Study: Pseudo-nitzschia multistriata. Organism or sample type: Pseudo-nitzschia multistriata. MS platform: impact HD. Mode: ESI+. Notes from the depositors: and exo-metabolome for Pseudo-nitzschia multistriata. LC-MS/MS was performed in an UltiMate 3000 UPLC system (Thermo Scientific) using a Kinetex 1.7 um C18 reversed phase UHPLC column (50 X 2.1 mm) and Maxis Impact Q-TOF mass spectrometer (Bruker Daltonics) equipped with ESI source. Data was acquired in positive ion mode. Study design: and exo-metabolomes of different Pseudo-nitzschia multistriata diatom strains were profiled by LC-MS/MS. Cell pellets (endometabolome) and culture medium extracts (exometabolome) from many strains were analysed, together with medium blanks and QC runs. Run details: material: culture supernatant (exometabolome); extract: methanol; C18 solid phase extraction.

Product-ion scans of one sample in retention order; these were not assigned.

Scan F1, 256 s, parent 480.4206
89.015 / 4931
133.045 / 1849
149.060 / 2049
151.041 / 1957
255.137 / 2634
269.229 / 9999
270.232 / 2403
283.247 / 3344
284.246 / 1957
329.160 / 3298
371.229 / 4284
421.320 / 2187
477.349 / 3574
478.351 / 1803

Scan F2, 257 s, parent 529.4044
89.016 / 265
95.041 / 298
123.044 / 378
137.095 / 245
151.079 / 265
165.055 / 274
165.099 / 248
267.101 / 315
415.259 / 1940
416.254 / 449
417.214 / 641
526.413 / 719
527.392 / 7719
529.405 / 9999

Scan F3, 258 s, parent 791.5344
89.015 / 604
133.050 / 1098
166.061 / 146
177.083 / 622
199.069 / 142
221.115 / 196
269.231 / 209
270.232 / 228
333.177 / 154
757.410 / 436
758.412 / 151
761.518 / 163
789.554 / 4140
791.534 / 9999

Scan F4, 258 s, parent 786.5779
89.016 / 2517
133.049 / 3481
161.064 / 2793
177.083 / 1482
184.045 / 1824
245.132 / 2776
269.229 / 9999
270.234 / 1684
275.181 / 1529
289.161 / 3191
325.259 / 1380
509.308 / 1543
527.318 / 2043
786.576 / 1394

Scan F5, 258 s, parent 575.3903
95.042 / 517
123.001 / 404
209.057 / 420
233.139 / 445
297.226 / 404
309.258 / 428
355.136 / 473
463.261 / 1609
464.268 / 630
572.421 / 4087
573.294 / 675
573.374 / 1758
573.431 / 4191
575.391 / 9999

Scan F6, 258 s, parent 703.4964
241.196 / 561
665.388 / 309
699.981 / 1337
700.491 / 1127
701.499 / 9999

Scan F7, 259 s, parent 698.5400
89.016 / 2937
117.052 / 4523
133.050 / 6474
175.082 / 3459
175.103 / 3327
245.132 / 3264
269.229 / 9999
275.184 / 3298
311.279 / 4011
325.260 / 7211
421.250 / 3764
439.262 / 3464
695.460 / 4062
696.458 / 2815

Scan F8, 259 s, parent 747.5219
89.016 / 1874
117.053 / 403
131.034 / 391
133.051 / 3296
144.044 / 491
166.060 / 413
177.084 / 1806
377.207 / 382
713.384 / 1093
714.381 / 411
717.489 / 864
744.517 / 1122
745.418 / 946
745.525 / 9999

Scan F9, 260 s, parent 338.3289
256.244 / 9999
257.247 / 1737
338.329 / 1921

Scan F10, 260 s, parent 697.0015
115.037 / 1731
117.052 / 9999
157.072 / 1659
175.104 / 8446
186.096 / 1958
233.153 / 5844
269.230 / 9433
291.201 / 3286
325.262 / 3552
389.243 / 1731
447.287 / 2602
693.487 / 3515
694.487 / 2201
695.456 / 3481

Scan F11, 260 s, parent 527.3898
109.062 / 352
149.064 / 196
165.062 / 193
177.059 / 211
179.040 / 375
191.080 / 569
192.112 / 435
195.076 / 231
415.256 / 260
524.285 / 201
524.396 / 598
525.291 / 442
525.372 / 1615
527.390 / 9999

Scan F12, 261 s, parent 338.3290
102.050 / 340
256.244 / 9999
257.247 / 1899
298.294 / 342
338.329 / 1684

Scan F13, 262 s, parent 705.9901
89.015 / 1784
117.051 / 632
125.100 / 412
131.034 / 419
133.051 / 3144
141.129 / 541
166.059 / 712
177.084 / 3047
221.112 / 602
313.149 / 834
327.188 / 660
673.461 / 525
702.497 / 2568
703.488 / 9999

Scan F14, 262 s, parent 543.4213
540.415 / 83
541.320 / 98
541.405 / 2546
543.420 / 9999

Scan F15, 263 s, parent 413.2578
170.975 / 1037
188.989 / 3508
228.247 / 321
301.126 / 9721
302.128 / 1235
355.212 / 649
371.154 / 519
411.336 / 2019
413.259 / 9999

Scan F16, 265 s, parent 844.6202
133.051 / 309
161.065 / 384
245.134 / 1011
283.246 / 9999
284.249 / 1925
289.161 / 1011
333.192 / 390
809.584 / 345
844.621 / 1027

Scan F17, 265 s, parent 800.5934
161.064 / 363
245.132 / 856
255.211 / 792
283.246 / 9999
284.250 / 1880
289.163 / 884
800.595 / 890

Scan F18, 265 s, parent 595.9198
89.016 / 8114
117.053 / 3022
124.047 / 1860
133.050 / 6840
177.083 / 6083
221.112 / 2411
241.232 / 1921
271.245 / 4821
283.159 / 1860
329.294 / 6352
579.486 / 1982
593.308 / 2350
593.365 / 2313
593.438 / 9999

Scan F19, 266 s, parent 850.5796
133.049 / 738
177.082 / 697
255.213 / 466
283.247 / 503
293.199 / 587
309.263 / 694
321.189 / 1797
322.193 / 865
819.575 / 483
846.586 / 604
847.458 / 701
847.559 / 2173
848.558 / 1335
850.579 / 9999

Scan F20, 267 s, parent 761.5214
184.046 / 106
255.212 / 263
283.246 / 448
284.250 / 443
285.253 / 130
731.511 / 91
758.573 / 68
759.523 / 141
761.522 / 9999

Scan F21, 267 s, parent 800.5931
133.050 / 529
161.067 / 513
177.083 / 522
184.045 / 702
245.133 / 1173
255.211 / 470
271.149 / 320
283.246 / 9999
284.249 / 1831
289.163 / 1328
527.317 / 583
765.564 / 520
797.527 / 369
800.590 / 619

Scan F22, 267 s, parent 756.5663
245.132 / 683
283.246 / 9999
284.249 / 1811
289.163 / 746
754.619 / 334
756.564 / 572

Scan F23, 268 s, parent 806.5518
133.050 / 200
214.096 / 230
275.177 / 184
287.130 / 232
309.265 / 235
321.191 / 291
466.246 / 209
607.340 / 267
775.539 / 233
803.543 / 718
803.616 / 317
804.467 / 208
804.547 / 654
806.552 / 9999

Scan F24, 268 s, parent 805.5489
133.050 / 75
161.064 / 90
245.132 / 58
246.136 / 66
283.248 / 134
284.249 / 125
287.130 / 93
290.168 / 66
466.248 / 60
549.305 / 55
775.539 / 95
802.575 / 64
803.529 / 159
805.548 / 9999

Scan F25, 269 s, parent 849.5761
133.051 / 318
245.131 / 165
283.246 / 334
284.251 / 182
285.252 / 115
289.162 / 156
290.164 / 109
309.262 / 112
572.348 / 101
846.573 / 190
846.626 / 135
847.448 / 127
847.568 / 396
849.577 / 9999

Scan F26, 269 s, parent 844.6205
89.016 / 1979
133.050 / 4387
161.065 / 3911
177.083 / 2934
245.133 / 4194
246.137 / 1396
255.211 / 5790
256.216 / 1431
269.230 / 2116
283.246 / 9999
284.251 / 1976
289.163 / 3874
571.353 / 1293
844.618 / 3144

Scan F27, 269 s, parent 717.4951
117.053 / 173
133.052 / 118
237.095 / 96
255.210 / 168
284.251 / 180
321.190 / 177
378.195 / 131
463.262 / 267
519.291 / 99
714.414 / 92
714.473 / 113
714.532 / 162
715.493 / 416
717.494 / 9999

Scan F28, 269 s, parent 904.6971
89.016 / 4880
117.051 / 1125
133.050 / 9999
177.083 / 6938
221.116 / 2361
245.131 / 1368
269.230 / 5078
270.233 / 1401
297.263 / 7782
298.265 / 1482
341.329 / 1666
887.674 / 1465
902.670 / 1177
904.696 / 5712

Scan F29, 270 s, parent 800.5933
89.016 / 895
133.052 / 2079
161.065 / 2417
177.082 / 760
205.097 / 665
245.133 / 3254
255.211 / 657
269.230 / 5717
270.233 / 1254
283.246 / 9999
284.250 / 1826
289.163 / 2878
527.317 / 992
800.595 / 1340

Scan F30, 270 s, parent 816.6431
85.056 / 553
89.016 / 3401
117.052 / 549
133.050 / 5351
177.083 / 3508
219.113 / 534
221.116 / 630
269.229 / 9999
270.231 / 1765
297.263 / 1653
341.328 / 719
799.620 / 850
800.621 / 466
816.642 / 2766
